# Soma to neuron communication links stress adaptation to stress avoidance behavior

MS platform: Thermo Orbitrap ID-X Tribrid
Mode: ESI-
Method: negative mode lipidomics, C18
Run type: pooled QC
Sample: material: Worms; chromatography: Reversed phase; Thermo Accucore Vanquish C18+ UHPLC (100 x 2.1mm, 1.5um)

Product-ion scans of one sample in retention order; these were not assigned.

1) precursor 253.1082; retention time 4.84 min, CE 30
53.214|16,53.382|20,54.718|15,200.947|17,209.155|100

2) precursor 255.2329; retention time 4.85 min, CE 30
255.163|1,255.233|100,255.304|1

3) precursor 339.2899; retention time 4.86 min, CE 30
59.014|9,61.988|10,199.187|11,256.236|10,257.241|33,339.293|100

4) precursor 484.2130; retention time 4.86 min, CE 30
57.997|12,59.014|81,61.988|13,117.906|14,122.909|12,125.030|12,255.233|100,400.191|15,484.212|15

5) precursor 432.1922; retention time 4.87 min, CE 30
59.014|42,61.988|13,160.893|8,161.894|14,184.955|10,255.232|69,256.237|13,400.124|100,401.123|39,432.195|35

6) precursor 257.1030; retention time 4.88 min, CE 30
256.165|1,256.236|100,256.306|1,257.104|1,257.140|1,257.239|29

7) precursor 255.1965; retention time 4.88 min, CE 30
255.163|1,255.233|100,255.304|1

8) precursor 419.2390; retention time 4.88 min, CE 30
59.014|66,61.988|100,64.883|34,94.016|31,134.167|36,255.232|43,256.236|57,338.241|77

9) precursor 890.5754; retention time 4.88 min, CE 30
135.984|8,152.996|10,168.043|15,171.103|19,197.119|10,281.249|100,291.197|23,309.207|25,430.933|9,728.468|9,831.936|8

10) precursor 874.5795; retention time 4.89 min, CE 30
113.480|23,281.250|100,311.224|96,800.540|48

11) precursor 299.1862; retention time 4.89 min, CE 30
57.034|27,59.014|47,87.009|54,99.045|32,122.982|22,140.983|26,146.906|26,217.005|45,281.213|25,299.189|100

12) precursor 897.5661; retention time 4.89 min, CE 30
100.866|71,124.071|77,124.975|83,303.232|100,512.541|74

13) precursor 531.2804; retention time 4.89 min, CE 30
59.014|100,61.988|81,87.009|55,437.903|63

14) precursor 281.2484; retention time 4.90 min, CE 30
281.168|1,281.183|1,281.249|100,281.330|1

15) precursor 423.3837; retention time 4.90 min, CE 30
51.793|3,54.266|3,61.988|7,423.385|100

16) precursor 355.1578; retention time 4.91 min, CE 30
87.009|30,100.933|18,116.929|52,269.273|17,271.040|18,355.161|100

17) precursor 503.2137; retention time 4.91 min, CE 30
59.014|30,87.009|16,97.066|11,255.230|10,274.731|10,382.651|10,503.216|100

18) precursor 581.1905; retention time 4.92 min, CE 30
61.988|13,421.100|95,563.182|100,564.183|18

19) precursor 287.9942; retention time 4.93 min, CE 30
59.014|100,78.933|3,178.069|2,185.963|7,203.972|12,227.972|16,228.980|4

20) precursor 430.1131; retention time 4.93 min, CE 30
57.939|30,59.014|100,113.051|25,361.252|28,390.190|32,398.123|90

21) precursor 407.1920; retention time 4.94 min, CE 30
98.052|92,113.061|100,126.966|86,165.943|81

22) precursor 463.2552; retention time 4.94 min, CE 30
59.014|67,61.988|77,87.009|66,113.061|71,281.248|100

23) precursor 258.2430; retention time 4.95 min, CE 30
84.889|35,87.009|81,110.935|27,210.997|30,258.242|100

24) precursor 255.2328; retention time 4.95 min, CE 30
255.162|1,255.233|100,255.303|1

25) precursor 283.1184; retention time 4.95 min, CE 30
282.252|100,283.191|1,283.258|40

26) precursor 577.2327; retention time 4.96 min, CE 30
74.882|8,136.869|7,274.886|8,293.072|9,493.140|56,561.204|100,577.230|34

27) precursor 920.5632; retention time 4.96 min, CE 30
125.013|10,152.996|12,168.043|17,255.236|9,257.228|14,285.084|10,301.219|31,303.233|17,305.248|100,319.229|26

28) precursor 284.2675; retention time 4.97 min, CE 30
59.014|5,70.929|4,87.009|5,284.264|100

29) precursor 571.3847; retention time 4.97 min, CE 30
60.458|88,89.177|100,119.892|83,142.089|93,230.964|99

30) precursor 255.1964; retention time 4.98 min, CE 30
255.162|1,255.203|3,255.233|100,255.303|1

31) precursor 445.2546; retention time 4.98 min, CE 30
59.014|45,59.030|6,110.923|7,141.017|35,197.107|7,281.248|100,312.683|7,351.955|7,363.252|55

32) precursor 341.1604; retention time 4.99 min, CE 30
59.014|39,87.009|18,149.941|13,281.249|100

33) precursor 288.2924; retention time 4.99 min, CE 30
59.014|100,87.009|2,185.963|7,203.974|12,227.972|12,228.979|4,288.292|24

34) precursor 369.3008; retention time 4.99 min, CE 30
58.943|45,59.014|98,352.176|51,369.305|100

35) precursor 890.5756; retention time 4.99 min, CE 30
144.890|17,209.118|37,281.248|100,291.198|48,309.207|17,420.963|14,506.316|15

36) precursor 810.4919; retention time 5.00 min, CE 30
109.066|43,241.048|36,253.101|32,281.250|64,283.266|100,447.532|34,480.675|38,810.494|36

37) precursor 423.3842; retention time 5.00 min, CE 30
59.014|4,90.001|2,224.098|3,423.385|100

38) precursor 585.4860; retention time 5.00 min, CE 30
61.988|5,281.249|100,281.285|7,407.769|5,510.395|5,556.452|5,585.488|31

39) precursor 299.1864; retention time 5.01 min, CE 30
59.014|72,69.044|27,87.009|48,217.002|55,243.307|27,246.034|24,299.189|100

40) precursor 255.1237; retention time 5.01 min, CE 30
255.162|1,255.202|3,255.233|100,255.304|1

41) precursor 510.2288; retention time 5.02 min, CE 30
59.014|77,61.988|83,140.935|34,174.040|35,281.250|100,505.076|39

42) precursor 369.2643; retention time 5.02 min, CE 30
59.014|100,60.723|51,60.879|48,61.351|47,236.522|46,337.641|49,353.717|54

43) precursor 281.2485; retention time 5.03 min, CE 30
281.168|1,281.249|100,281.313|1,281.330|1

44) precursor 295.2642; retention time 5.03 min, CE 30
50.730|7,295.264|100

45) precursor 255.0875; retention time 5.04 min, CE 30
255.162|1,255.200|4,255.233|100,255.287|1,255.303|1

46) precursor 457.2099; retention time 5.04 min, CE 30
59.014|100,87.009|26,281.250|44,392.081|28,457.216|31

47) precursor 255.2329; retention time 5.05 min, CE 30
255.162|1,255.201|4,255.233|100,255.288|1,255.303|1

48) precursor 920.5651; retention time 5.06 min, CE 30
301.218|27,303.233|24,305.248|100,315.199|14,319.229|43,371.236|14,570.683|14

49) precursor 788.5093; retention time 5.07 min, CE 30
140.013|25,153.148|15,155.108|17,171.105|30,196.038|19,281.249|100,291.198|41,309.206|25,636.735|22

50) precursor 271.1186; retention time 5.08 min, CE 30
59.014|22,87.009|25,183.104|24,271.121|100

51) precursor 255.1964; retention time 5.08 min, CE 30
255.163|1,255.201|4,255.233|100,255.287|1,255.304|1

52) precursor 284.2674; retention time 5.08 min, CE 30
57.048|5,92.808|6,97.252|6,112.602|5,121.029|6,284.267|100

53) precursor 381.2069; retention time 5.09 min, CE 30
65.713|14,124.308|12,171.440|12,217.003|26,381.207|100

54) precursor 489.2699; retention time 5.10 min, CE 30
59.014|100,135.931|20,283.266|79,397.691|20

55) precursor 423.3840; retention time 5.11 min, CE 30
61.989|3,193.098|3,423.385|100

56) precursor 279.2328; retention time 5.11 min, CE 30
111.064|7,279.233|100

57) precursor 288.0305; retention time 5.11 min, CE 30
59.014|100,73.030|3,78.963|3,100.051|3,185.963|7,203.973|11,227.973|17,228.980|6

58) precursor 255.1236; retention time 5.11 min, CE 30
255.162|1,255.200|4,255.233|100,255.303|1

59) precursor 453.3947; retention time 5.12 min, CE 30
129.169|9,339.810|10,397.453|10,453.398|100

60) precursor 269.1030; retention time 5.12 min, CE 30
231.038|100

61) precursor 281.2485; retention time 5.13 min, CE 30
281.169|1,281.183|1,281.249|100,281.330|1

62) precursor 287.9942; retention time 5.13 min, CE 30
59.014|100,185.963|5,203.974|6,227.974|14

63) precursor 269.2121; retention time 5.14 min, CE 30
110.003|11,269.213|100

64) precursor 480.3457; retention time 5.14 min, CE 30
61.988|5,64.090|3,140.012|6,142.941|3,166.887|3,224.788|3,254.959|3,419.295|6,480.346|100

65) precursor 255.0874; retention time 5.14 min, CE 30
255.163|1,255.200|4,255.233|100

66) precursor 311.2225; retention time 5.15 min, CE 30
176.823|41,311.222|100

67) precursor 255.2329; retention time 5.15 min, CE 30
255.162|1,255.200|5,255.233|100,255.287|1,255.303|1

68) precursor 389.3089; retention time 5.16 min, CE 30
59.014|100,87.009|7,218.867|5,307.265|17

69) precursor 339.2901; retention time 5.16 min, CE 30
103.087|8,339.291|100

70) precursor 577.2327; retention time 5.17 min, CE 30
158.165|39,158.976|51,182.975|42,493.142|100,561.195|98

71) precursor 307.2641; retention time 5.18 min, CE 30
307.170|1,307.191|1,307.264|100,307.357|1

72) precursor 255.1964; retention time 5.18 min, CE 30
255.124|1,255.161|1,255.200|5,255.233|100,255.304|1

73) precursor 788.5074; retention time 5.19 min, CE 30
173.831|23,174.919|23,209.118|48,248.769|26,281.250|100,301.220|28,325.200|25

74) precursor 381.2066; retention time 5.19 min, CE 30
129.925|14,217.004|28,381.206|100

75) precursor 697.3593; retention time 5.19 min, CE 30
85.555|2,159.085|100,160.087|4,341.979|2

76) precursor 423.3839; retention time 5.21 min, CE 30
56.910|4,276.742|5,415.093|5,423.385|100

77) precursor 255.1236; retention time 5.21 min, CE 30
255.163|1,255.199|5,255.233|100

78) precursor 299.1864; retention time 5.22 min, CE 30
59.014|71,87.009|54,97.066|37,217.004|89,299.189|100

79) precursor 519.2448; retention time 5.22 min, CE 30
59.014|51,63.055|29,132.018|32,242.000|25,359.153|100,501.233|54

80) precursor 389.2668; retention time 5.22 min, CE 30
59.014|100,90.669|6,92.690|5,113.389|6,134.729|5,158.858|6,307.264|68,383.603|6

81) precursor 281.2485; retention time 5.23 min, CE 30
281.249|100,281.330|1

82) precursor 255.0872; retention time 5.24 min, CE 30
255.162|1,255.199|5,255.233|100

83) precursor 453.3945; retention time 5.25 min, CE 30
59.014|25,61.988|25,69.102|15,453.399|100

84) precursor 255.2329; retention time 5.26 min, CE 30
255.162|1,255.199|5,255.233|100,255.287|1,255.304|1

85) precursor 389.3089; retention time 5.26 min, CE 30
59.014|100,91.062|5,248.092|5,307.265|41

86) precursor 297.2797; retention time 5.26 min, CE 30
78.043|6,297.281|100

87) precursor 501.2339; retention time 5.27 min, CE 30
59.014|32,113.061|18,271.099|15,501.236|100

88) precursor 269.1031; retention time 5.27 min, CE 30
269.172|1,269.220|3,269.249|100,269.324|1

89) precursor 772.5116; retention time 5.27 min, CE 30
237.109|28,246.298|30,281.249|79,293.212|33,311.225|100,479.844|27,666.099|30,772.509|57

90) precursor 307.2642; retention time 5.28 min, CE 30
59.014|1,307.264|100

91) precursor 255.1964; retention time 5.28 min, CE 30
255.163|1,255.199|5,255.233|100
